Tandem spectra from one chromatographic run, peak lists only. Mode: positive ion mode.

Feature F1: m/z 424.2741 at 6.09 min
109.1004 47.79, 143.0881 27.05, 159.1184 49.67, 161.1348 34.60, 171.1096 25.16, 185.1276 30.19, 199.1157 33.33, 202.0200 25.78, 217.1206 35.22, 221.1542 25.16, 223.1436 29.56, 226.1714 27.67, 236.1449 28.30, 243.2106 33.33, 251.1830 33.33, 279.2310 96.88, 303.1673 32.08, 306.2631 27.67, 307.2545 62.27, 308.2705 37.73, 309.2826 30.19, 310.2866 33.95, 345.2372 52.21, 353.2440 70.44, 361.2031 37.73, 371.2589 100.00, 373.2712 28.94, 377.2016 27.67, 389.2297 50.94, 389.2650 25.78, 405.2335 30.81, 405.2567 50.94, 407.2769 32.70, 411.2590 32.70, 421.2515 32.08, 422.3072 39.00

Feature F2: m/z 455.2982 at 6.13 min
81.0670 4.54, 85.0266 4.37, 97.0984 4.12, 107.0909 5.38, 111.0430 4.12, 121.0996 12.37, 133.1012 9.42, 144.1023 3.95, 145.0990 3.95, 147.1151 3.78, 171.0816 5.22, 175.1098 7.40, 203.1456 4.88, 227.1262 4.12, 232.0701 4.21, 275.1917 4.79, 277.2118 5.63, 279.2151 3.87, 311.2212 4.37, 321.2553 5.30, 323.2572 4.12, 339.2441 6.05, 361.2390 5.80, 373.1676 4.29, 375.2232 4.71, 421.2597 4.54, 436.2494 5.13, 437.2643 8.24, 439.2635 4.04, 441.2857 4.29, 447.2550 3.78, 453.1990 5.97, 453.2341 4.37, 453.2844 8.16, 453.3184 8.83, 455.3007 100.00

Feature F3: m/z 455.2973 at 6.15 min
107.0821 6.21, 125.0921 8.51, 129.1002 5.31, 133.1004 10.52, 135.1153 6.01, 136.1216 5.01, 137.0910 4.91, 146.0244 5.41, 152.0777 5.51, 161.1298 4.81, 188.1053 5.31, 195.1347 8.22, 217.1210 7.82, 231.2123 5.31, 237.1446 5.91, 245.1844 6.21, 251.2011 7.42, 259.2102 8.01, 265.1600 6.31, 275.2007 5.51, 277.2191 14.03, 300.1693 4.91, 321.2413 6.11, 323.2661 8.12, 328.2355 5.41, 357.2632 6.62, 361.2434 6.81, 375.1780 5.81, 399.3234 6.62, 403.2483 5.01, 403.2843 5.21, 423.2776 7.92, 453.1924 6.01, 453.2273 5.61, 453.2899 10.12, 455.2969 100.00

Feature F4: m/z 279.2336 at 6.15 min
79.0531 9.03, 81.0659 19.13, 93.0687 31.76, 95.0836 11.19, 106.0575 20.58, 120.0779 6.50, 121.0983 14.07, 122.1030 9.03, 123.0794 7.22, 123.1205 8.30, 130.9998 8.67, 137.1304 24.55, 139.1041 7.58, 147.1133 10.83, 149.0261 7.22, 149.1327 8.67, 163.0779 7.22, 179.0937 7.58, 183.1210 9.03, 210.1367 11.55, 220.1147 11.19, 226.1248 12.63, 227.0931 6.86, 233.1597 6.86, 248.1250 8.67, 255.0920 6.50, 257.1136 13.35, 260.1322 9.39, 261.1413 12.63, 261.2201 7.94, 262.2270 9.39, 277.2179 9.39, 279.2354 100.00

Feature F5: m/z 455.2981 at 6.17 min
85.0268 8.72, 121.1001 9.31, 135.1110 4.71, 144.1056 5.07, 157.1016 6.83, 159.1154 4.83, 163.1481 8.36, 171.1216 6.12, 175.1120 6.36, 184.0750 11.19, 185.0917 6.48, 185.1413 4.59, 195.1325 8.25, 237.1628 4.71, 277.2184 5.42, 278.2390 4.95, 279.1643 7.42, 312.1853 6.01, 317.1786 4.83, 340.2587 5.07, 341.2717 8.13, 357.2527 6.01, 363.2542 4.71, 373.2226 4.83, 375.2418 5.65, 375.2839 5.30, 411.1930 5.07, 419.2424 4.95, 421.2508 7.30, 421.2972 7.30, 422.2686 7.30, 437.2631 7.07, 453.1862 4.83, 453.2886 9.31, 453.3426 5.42, 455.2986 100.00

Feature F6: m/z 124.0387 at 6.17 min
123.0559 19.36, 123.1203 8.25, 124.0371 100.00, 124.0594 9.20, 124.0848 22.53

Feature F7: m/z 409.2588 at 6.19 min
109.1022 12.85, 116.0696 6.79, 120.0825 6.31, 121.1027 9.05, 131.0819 5.47, 133.1051 4.52, 147.1164 8.45, 159.0844 5.00, 171.1148 4.40, 175.1138 5.47, 182.0814 4.64, 183.1221 6.19, 185.0911 4.64, 189.0873 5.47, 241.2010 5.00, 271.2261 21.31, 272.1324 5.36, 273.1847 6.31, 275.2109 5.24, 294.1364 5.47, 295.2148 5.00, 329.2539 5.47, 338.2568 5.24, 345.2432 4.88, 354.2505 9.41, 355.2649 25.71, 356.2714 5.71, 361.1667 6.43, 363.2307 5.12, 371.2599 5.59, 373.2720 24.65, 389.2672 5.83, 392.2883 5.12, 393.2200 6.31, 407.2455 18.81, 409.2574 100.00

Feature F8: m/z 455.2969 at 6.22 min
93.0663 11.29, 95.0819 12.02, 119.0898 7.47, 135.1168 13.48, 137.0624 14.21, 171.1077 8.74, 201.1402 11.11, 205.1587 8.38, 209.1312 10.02, 213.1668 8.74, 229.1582 8.56, 249.1889 7.47, 255.1401 7.65, 289.1664 9.47, 321.2565 11.11, 323.2597 9.47, 339.2579 8.74, 340.2267 8.56, 341.2663 9.47, 341.2912 7.65, 374.2170 10.02, 379.2498 9.84, 389.2269 8.20, 401.2834 10.93, 403.2489 11.29, 435.2101 9.84, 435.2505 9.84, 435.2761 12.38, 436.2348 8.38, 437.2828 8.38, 438.2917 7.65, 452.2920 7.83, 453.2405 27.15, 453.3040 18.03, 453.3404 12.02, 455.2992 100.00

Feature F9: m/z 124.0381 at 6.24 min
84.9575 7.23, 95.0863 5.24, 96.0428 3.62, 124.0388 100.00

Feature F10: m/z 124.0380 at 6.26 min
123.0915 10.38, 123.1149 5.19, 124.0385 100.00, 124.0865 14.62

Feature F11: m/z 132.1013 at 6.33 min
86.0943 56.74, 87.1005 5.59, 113.9615 2.51, 132.1011 100.00

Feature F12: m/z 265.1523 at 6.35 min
99.0447 23.96, 131.9741 27.08, 149.1269 46.88, 156.9563 22.91, 157.1020 23.96, 161.1355 30.20, 162.0442 38.55, 163.0456 23.96, 163.1537 22.91, 168.0587 31.25, 169.0705 31.25, 170.1183 22.91, 190.0940 27.08, 199.1446 22.91, 202.1287 33.33, 205.0946 33.33, 214.0208 27.08, 215.1289 57.28, 224.1296 67.72, 235.1162 56.25, 236.1332 26.05, 237.1806 28.12, 244.1168 31.25, 244.8864 27.08, 245.1396 100.00, 246.1405 34.38, 249.1822 37.50, 253.1483 36.45, 259.1236 31.25, 259.2022 21.88, 263.2054 48.95

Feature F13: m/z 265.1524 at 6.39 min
95.0757 45.46, 105.0676 40.92, 131.9731 63.62, 133.0988 39.40, 134.1072 46.97, 135.1184 45.46, 136.1196 40.92, 143.0881 60.60, 144.0189 40.92, 151.0201 46.97, 163.0723 33.33, 164.9923 53.03, 165.1562 46.97, 166.0738 34.84, 176.1392 39.40, 177.0249 50.00, 177.1309 34.84, 181.0672 42.43, 204.0904 37.89, 204.1098 37.89, 205.0533 36.35, 206.1078 69.68, 223.1071 39.40, 224.1183 95.46, 233.1202 48.49, 233.8436 39.40, 235.1113 34.84, 243.1291 45.46, 243.7523 36.35, 244.1199 100.00, 245.0641 51.51, 247.1728 37.89, 253.1350 72.71, 253.2005 34.84, 255.1173 78.81, 259.0907 42.43

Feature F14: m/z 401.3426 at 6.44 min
95.0857 32.85, 113.0937 49.64, 121.0962 40.54, 133.1004 42.65, 149.1342 36.34, 155.1055 37.74, 161.1364 37.06, 213.1684 41.94, 221.1528 37.74, 221.1891 30.05, 225.1606 32.85, 231.2109 30.05, 241.1950 33.55, 251.1955 30.05, 255.2161 41.94, 256.2103 37.06, 261.1935 39.14, 293.2102 92.26, 294.2195 36.34, 305.2429 44.73, 310.1882 41.94, 319.2353 34.95, 345.6944 33.55, 359.1922 35.65, 363.3204 37.06, 365.1887 37.06, 365.2664 41.94, 367.2562 89.46, 368.2651 54.52, 383.2759 51.72, 383.3337 65.70, 384.3311 42.65, 387.1973 47.53, 398.7762 30.05, 399.2404 35.65, 401.3456 100.00

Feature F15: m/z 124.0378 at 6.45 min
84.0450 4.18, 102.9698 4.50, 113.9634 5.63, 124.0373 100.00

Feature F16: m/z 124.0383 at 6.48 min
123.0575 21.25, 123.0796 5.05, 123.1158 2.79, 124.0392 100.00, 124.0603 4.35, 124.0857 10.46

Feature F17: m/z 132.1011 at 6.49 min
86.0946 98.93, 132.1015 100.00

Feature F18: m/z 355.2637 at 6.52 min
118.0843 6.57, 119.0844 11.16, 121.0997 8.56, 129.0677 13.34, 135.1116 10.96, 145.1101 7.37, 173.1346 9.16, 175.1513 10.56, 185.1337 7.17, 187.1471 7.37, 193.1232 13.15, 195.1406 13.75, 199.1479 7.17, 207.1123 7.57, 213.1628 15.73, 221.1546 7.37, 221.1988 6.77, 241.1673 8.37, 250.9989 7.17, 255.2095 10.75, 261.1833 16.14, 267.1605 6.97, 269.1927 7.57, 272.1680 6.97, 299.2024 8.76, 307.2192 6.77, 312.6651 6.77, 320.2411 8.37, 327.1238 6.57, 335.2151 10.36, 336.2450 8.37, 337.2444 8.97, 341.6804 7.97, 353.2383 10.16, 353.7337 6.77, 355.2659 100.00

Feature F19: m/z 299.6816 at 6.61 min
79.0510 14.59, 84.9949 18.41, 129.0565 14.59, 147.1195 27.08, 155.0872 11.46, 157.0177 11.80, 159.1150 14.59, 177.1198 18.05, 178.0846 14.59, 183.1142 13.54, 187.1099 32.30, 190.1165 17.36, 191.1052 12.15, 193.1247 14.93, 195.1019 13.20, 206.1148 19.45, 213.1651 14.23, 215.1248 47.56, 220.1263 22.22, 222.1344 11.80, 224.1190 17.02, 229.1339 33.33, 238.1422 94.43, 239.1840 22.22, 247.1454 76.03, 256.1539 100.00, 257.1629 16.66, 265.1555 82.62, 268.1607 45.14, 269.1614 11.80, 272.9510 11.46, 273.1694 24.66, 277.1682 21.18, 280.2661 89.60, 281.2716 44.09, 287.1425 14.93

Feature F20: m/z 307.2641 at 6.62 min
79.0549 14.17, 81.0679 65.38, 95.0837 89.11, 107.0865 18.53, 109.0979 43.60, 113.9605 8.45, 119.0839 20.43, 121.0981 13.62, 123.1183 23.16, 131.0860 16.35, 131.9781 21.25, 136.1206 8.45, 137.1358 33.25, 139.1098 8.45, 149.1306 18.53, 151.1457 8.45, 159.1181 15.81, 160.1281 8.99, 171.1362 10.08, 172.1290 16.63, 175.1455 11.99, 177.1288 19.89, 187.1463 11.99, 205.0934 8.72, 214.1066 8.72, 219.1710 12.81, 227.0061 10.08, 227.1774 11.44, 229.0495 9.27, 233.1032 10.35, 233.2220 13.62, 258.1353 8.99, 261.2206 32.42, 277.1811 8.99, 305.2505 60.74, 307.2658 100.00

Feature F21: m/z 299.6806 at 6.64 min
93.0687 5.24, 149.0959 11.05, 157.0997 5.95, 159.1177 6.09, 176.1033 5.38, 181.1024 4.82, 187.1125 6.80, 206.1126 10.77, 212.9060 5.95, 215.1221 16.71, 220.1302 18.13, 224.1266 30.59, 229.1375 23.08, 232.1364 7.37, 233.1348 18.84, 238.1395 36.96, 247.1460 41.50, 256.1519 100.00, 257.1592 9.91, 257.1888 11.19, 258.2804 5.67, 265.1565 100.00, 266.1618 4.68, 268.1577 26.64, 269.1620 7.51, 274.1638 16.43, 277.1700 12.89, 280.2675 41.36, 281.2662 9.77, 286.1726 6.37, 287.1625 5.10, 288.1730 4.82, 289.1469 8.64

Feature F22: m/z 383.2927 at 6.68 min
81.0644 6.32, 85.0663 7.01, 95.0857 8.04, 119.0843 10.35, 121.0192 4.14, 125.0953 5.40, 129.1049 4.02, 133.1001 11.49, 145.0994 6.44, 147.1147 8.51, 149.1039 4.48, 157.0502 4.02, 159.1180 12.41, 161.1310 7.47, 167.1072 4.02, 173.1306 9.42, 175.1065 4.14, 177.1253 7.82, 199.1485 7.82, 203.1381 4.48, 229.1998 6.32, 275.2065 9.31, 287.1965 4.71, 293.2129 24.37, 294.2150 6.09, 295.2374 4.02, 319.2417 5.52, 329.2485 4.25, 348.2483 4.25, 363.2585 5.06, 365.2485 5.06, 367.2476 13.68, 368.2527 4.02, 381.2404 5.63, 381.2669 7.35, 383.2891 100.00

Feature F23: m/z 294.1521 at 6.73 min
79.0495 4.02, 95.0473 7.74, 95.0835 3.87, 103.0357 4.02, 106.0637 100.00, 107.0616 4.76, 109.0986 5.36, 119.0771 4.76, 121.0666 4.76, 123.1175 4.91, 149.0597 5.21, 151.1130 7.29, 151.1448 4.76, 166.9754 6.70, 171.1019 4.91, 180.9546 4.46, 184.0728 3.87, 187.1514 5.06, 189.1180 3.57, 189.1620 3.72, 209.1453 4.46, 224.1513 4.32, 226.1866 4.17, 245.1540 5.06, 247.1945 4.32, 251.1952 4.91, 260.1664 41.53, 262.8631 3.72, 266.1495 4.32, 272.1056 5.36, 275.1922 3.72, 277.2187 9.97, 278.2165 5.06, 279.2321 10.86, 292.1354 4.76, 294.1546 61.62

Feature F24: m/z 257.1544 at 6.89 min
81.0677 6.62, 107.0837 16.24, 109.0962 6.62, 125.0325 6.49, 143.0762 5.33, 144.0628 6.62, 145.1057 5.98, 147.1151 13.12, 150.0616 7.79, 155.0691 8.18, 157.0663 8.18, 161.1407 7.28, 164.0804 6.62, 178.0927 6.75, 185.0993 7.53, 197.0974 7.40, 197.1336 6.62, 198.1127 10.13, 203.0727 5.71, 209.0573 6.88, 215.1210 8.83, 216.1276 5.58, 217.0719 9.48, 224.1212 8.05, 225.1334 100.00, 233.1277 38.70, 234.1371 70.02, 237.1450 15.45, 239.1006 5.84, 241.2009 5.45, 243.1414 10.78, 245.1383 9.35, 246.1486 47.14, 255.1672 8.05

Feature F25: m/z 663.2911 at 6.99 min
121.0999 3.92, 155.0106 13.94, 229.0478 3.89, 234.9771 8.45, 247.0574 10.72, 307.2638 3.97, 309.0130 4.38, 337.2358 4.32, 337.2745 100.00, 338.2776 28.08, 339.2838 5.35, 361.2746 8.01, 491.2732 3.39, 580.3037 3.13, 645.2826 12.51, 646.2823 3.74, 663.2903 19.81

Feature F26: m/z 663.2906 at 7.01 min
155.0113 21.94, 211.0369 3.99, 229.0462 9.63, 234.9816 3.25, 247.0579 7.37, 309.0126 4.51, 337.2755 100.00, 338.2799 22.55, 339.2836 3.54, 361.2758 9.15, 401.0578 4.51, 645.2732 9.66, 663.2909 16.61

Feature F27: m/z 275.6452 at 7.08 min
79.0512 35.52, 105.0689 39.46, 135.0808 36.83, 135.1142 25.00, 150.9679 32.88, 163.0518 38.15, 167.0746 25.00, 185.0330 26.31, 196.0734 26.31, 200.0514 35.52, 221.1509 25.00, 224.0031 30.25, 228.0506 90.77, 230.0399 38.15, 237.2205 31.56, 238.0042 48.69, 240.0996 52.63, 241.7714 63.13, 245.1574 31.56, 247.0725 28.94, 252.9523 28.94, 254.1409 100.00, 257.1572 35.52, 258.2023 53.94, 259.1132 31.56, 262.1945 25.00, 266.1197 39.46, 267.1442 32.88, 271.0655 27.63, 271.3244 38.15, 273.7879 35.52, 274.0145 23.67, 274.0961 100.00, 274.1220 43.40

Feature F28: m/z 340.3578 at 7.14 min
83.0823 3.79, 84.0821 2.15, 85.0996 2.34, 95.0860 1.55, 99.0811 1.78, 121.0999 1.41, 141.0889 1.45, 141.1225 1.97, 141.1396 1.69, 147.1175 2.15, 153.1294 1.64, 169.1299 1.55, 186.2242 4.68, 187.2265 3.09, 200.2035 3.65, 211.1450 1.36, 241.0593 1.55, 247.1555 2.62, 259.2011 1.50, 260.2027 2.48, 275.2095 3.47, 277.2192 4.68, 292.2308 1.45, 293.2056 2.67, 295.2305 11.57, 296.1815 1.73, 296.2295 2.44, 309.1941 1.50, 317.1697 1.50, 318.2181 1.45, 320.1676 1.50, 321.2372 3.75, 325.2613 2.44, 338.1790 2.01, 338.2592 3.37, 340.3591 100.00

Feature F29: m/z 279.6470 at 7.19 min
93.0682 19.58, 95.0831 8.47, 97.0991 15.61, 104.1049 44.70, 105.0683 11.38, 109.0999 9.52, 118.9191 12.43, 119.0880 14.82, 124.9980 24.07, 127.0013 9.79, 149.1385 9.00, 165.0941 13.76, 166.0615 14.28, 172.9552 15.61, 175.1474 11.90, 180.9530 15.34, 181.0244 25.66, 184.0727 48.68, 224.0961 12.43, 238.1489 16.41, 240.0272 8.47, 240.0995 100.00, 252.2703 38.35, 261.1832 8.20, 264.2714 30.69, 269.1612 9.00, 277.1118 9.52, 278.1406 12.43

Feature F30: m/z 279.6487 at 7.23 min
83.0445 18.03, 83.0828 41.53, 91.0549 17.48, 95.0840 21.86, 97.1019 16.39, 112.0281 20.76, 118.9185 15.30, 123.1148 30.05, 124.9971 43.73, 131.0166 16.94, 136.9335 34.42, 137.1363 15.30, 143.0081 16.39, 145.0823 22.95, 150.1379 15.30, 158.1201 16.94, 161.1348 19.13, 166.0603 27.88, 184.0463 17.48, 184.0750 100.00, 188.9271 17.48, 195.1462 27.32, 196.9544 15.30, 205.0644 15.84, 206.0807 17.48, 237.1243 39.36, 240.0962 65.58, 241.1611 15.84, 252.2637 25.15, 262.1895 16.39, 264.2720 29.52, 269.1474 15.84

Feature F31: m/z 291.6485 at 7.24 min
79.0559 12.59, 86.0936 10.43, 93.0682 18.70, 104.1053 49.29, 105.0708 10.79, 118.9134 15.11, 125.0028 15.83, 130.9988 18.35, 137.0953 11.15, 151.1113 29.13, 152.1147 10.79, 158.9982 11.51, 159.0464 10.43, 184.0752 46.41, 198.9679 29.13, 201.0581 11.51, 210.9718 11.51, 223.1388 16.19, 239.0667 10.79, 239.1808 14.75, 240.1013 100.00, 254.1560 12.59, 262.1475 10.79, 268.1539 30.22, 269.7941 11.15, 273.1856 25.17, 283.1404 11.15

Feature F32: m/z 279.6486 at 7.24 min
83.0852 38.62, 95.0834 67.55, 104.1111 41.23, 118.9203 39.47, 135.1182 44.75, 136.0755 26.32, 136.9308 100.00, 146.0592 28.95, 149.1280 27.20, 159.0486 25.44, 161.1279 34.21, 162.9448 38.62, 170.0808 30.69, 174.9616 28.95, 180.9560 46.51, 181.0235 25.44, 184.0715 49.12, 204.0588 25.44, 228.9720 29.83, 240.1007 94.72, 241.1041 47.36, 243.1231 28.07, 246.1499 32.45, 250.1208 32.45, 261.1861 32.45, 264.2692 41.23, 265.1762 35.97, 273.0014 36.85, 273.2593 27.20

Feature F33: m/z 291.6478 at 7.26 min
85.0643 25.24, 86.0955 43.92, 104.1076 21.96, 107.0865 16.82, 112.9883 39.26, 118.9200 19.15, 124.9970 56.54, 126.0980 14.01, 135.0117 14.01, 140.9577 14.49, 151.1125 32.25, 151.1414 12.62, 154.9396 13.09, 171.0691 13.55, 180.9308 12.62, 180.9544 46.26, 181.0337 24.30, 184.0748 73.39, 198.0922 16.36, 198.9660 55.13, 211.0661 12.62, 216.9759 28.52, 222.9301 24.30, 240.1043 100.00, 255.1388 25.71, 260.1455 13.09, 275.1629 14.01, 279.0940 15.42

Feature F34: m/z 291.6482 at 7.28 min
81.0669 33.59, 104.1039 41.80, 109.1002 22.39, 112.9881 23.88, 124.9993 32.08, 135.0824 19.40, 151.0966 24.62, 153.0894 22.39, 163.1088 19.40, 165.1254 19.40, 166.0670 20.90, 175.1139 23.13, 184.0740 96.29, 190.9626 35.82, 192.0039 24.62, 198.9683 70.90, 213.0636 21.64, 223.1016 19.40, 228.1230 37.30, 233.0872 32.84, 237.1329 19.40, 240.0989 100.00, 242.0614 19.40, 274.1897 18.65

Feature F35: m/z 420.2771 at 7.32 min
109.1026 3.16, 121.0433 2.51, 134.0272 11.54, 135.1171 2.90, 147.1146 4.75, 161.0463 2.11, 174.0580 2.37, 179.0366 18.13, 192.0737 3.76, 210.0816 18.19, 211.0833 4.22, 211.1478 2.18, 213.1646 2.18, 227.1876 2.64, 252.1338 2.11, 252.2680 4.55, 254.0231 2.18, 255.1610 2.04, 279.8806 2.11, 280.1477 4.02, 285.2426 64.26, 286.2459 11.27, 287.2507 2.31, 303.2382 2.31, 312.2522 8.04, 313.2581 5.40, 314.2648 2.97, 371.2545 3.03, 381.2369 2.31, 389.2393 2.70, 400.2899 5.14, 402.2508 3.43, 402.2931 3.16, 406.1138 2.70, 418.3063 2.31, 420.2776 100.00

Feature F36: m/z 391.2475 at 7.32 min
81.0672 2.77, 91.0582 2.63, 95.0816 2.63, 113.0952 3.13, 119.0748 2.06, 121.0973 2.13, 143.0785 2.28, 161.1381 6.83, 165.1618 2.56, 175.1051 2.63, 183.1241 2.63, 187.9559 2.35, 228.9922 2.63, 240.2734 2.70, 245.2286 7.47, 263.2394 15.22, 264.2506 4.05, 279.2307 4.55, 298.2727 2.56, 309.2778 3.98, 311.1967 2.13, 313.2108 2.56, 337.2263 2.56, 337.2556 4.55, 344.2284 3.06, 353.2276 2.20, 353.2733 4.13, 354.2697 7.04, 355.2778 2.92, 356.2872 3.34, 361.3163 2.63, 371.2889 3.91, 389.1920 4.27, 389.2347 2.28, 389.3177 4.41, 391.2446 100.00

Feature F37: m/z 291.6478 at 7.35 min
79.0519 25.27, 81.0688 16.13, 86.0943 59.13, 104.1064 87.65, 112.9890 81.74, 118.9197 38.18, 122.9105 18.27, 136.9323 38.18, 137.0045 17.20, 154.9441 28.49, 158.0286 20.43, 162.9481 51.07, 181.0259 21.51, 184.0727 100.00, 185.0746 22.05, 190.9609 36.55, 192.9575 21.51, 198.9712 25.81, 203.1777 27.95, 210.9622 21.51, 224.1090 37.65, 240.0358 16.66, 240.0957 44.63, 244.0275 23.66, 255.1317 28.49, 261.1531 19.90, 273.1844 26.34, 283.1472 24.73

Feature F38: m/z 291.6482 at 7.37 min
81.0671 22.22, 86.0944 30.37, 104.1056 100.00, 106.0779 12.96, 112.9892 41.85, 117.0750 13.71, 118.9215 18.88, 126.9843 12.60, 130.0257 11.85, 131.0046 18.88, 136.9318 22.22, 152.0713 13.33, 154.9397 30.37, 158.0364 12.96, 162.9484 26.66, 166.0625 22.22, 180.9578 35.55, 184.0728 83.35, 185.0710 19.26, 186.0769 15.19, 187.0830 11.85, 192.9609 12.60, 198.9674 21.85, 202.0022 12.60, 208.0050 14.82, 210.9702 19.26, 222.0910 18.52, 228.9999 12.22, 240.0979 36.67, 261.1407 15.55, 262.1154 14.82, 273.1307 14.07, 285.1436 12.22

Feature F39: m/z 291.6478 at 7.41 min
93.0681 14.11, 104.1055 45.56, 105.0696 12.50, 105.1103 16.53, 112.9890 12.50, 121.0638 12.90, 124.9975 44.36, 135.1174 12.90, 136.0738 12.90, 139.0312 25.42, 140.0016 17.33, 142.0486 12.50, 154.9371 22.99, 158.0391 22.18, 162.9459 39.11, 163.1099 12.10, 180.9598 15.72, 182.0287 12.10, 184.0709 100.00, 185.0724 14.51, 190.9629 14.51, 198.9687 41.14, 210.9673 12.10, 216.9737 18.54, 231.1460 12.50, 234.9854 13.71, 240.0310 17.74, 240.0998 31.45, 244.0293 18.54, 278.1665 14.51, 283.1382 18.54

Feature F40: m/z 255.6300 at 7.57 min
83.0840 65.43, 97.0614 24.07, 97.0989 15.43, 101.0567 45.07, 104.1082 17.29, 111.0779 50.00, 115.0697 19.14, 121.1035 22.22, 125.0894 14.82, 129.0714 14.20, 130.1029 25.93, 131.0866 17.29, 135.1145 43.82, 136.9273 17.90, 139.1148 19.75, 141.0668 16.66, 141.1220 16.66, 149.1334 16.66, 153.1262 22.84, 153.1615 15.43, 154.9383 17.29, 157.1137 16.05, 163.1384 16.66, 167.1436 22.84, 168.0915 15.43, 184.1103 13.57, 185.1594 25.32, 210.9729 26.54, 212.1076 14.82, 219.2135 86.43, 228.9778 26.54, 231.9307 20.37, 235.2128 19.14, 237.2185 100.00, 238.2234 57.42, 253.9946 20.98

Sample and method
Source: Mus musculus
MS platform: maXis
Preparation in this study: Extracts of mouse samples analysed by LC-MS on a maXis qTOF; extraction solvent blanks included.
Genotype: Iga knockout
Model: MUP-uPA
Study: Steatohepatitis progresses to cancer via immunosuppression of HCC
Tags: HCC, NAFLD, NASH
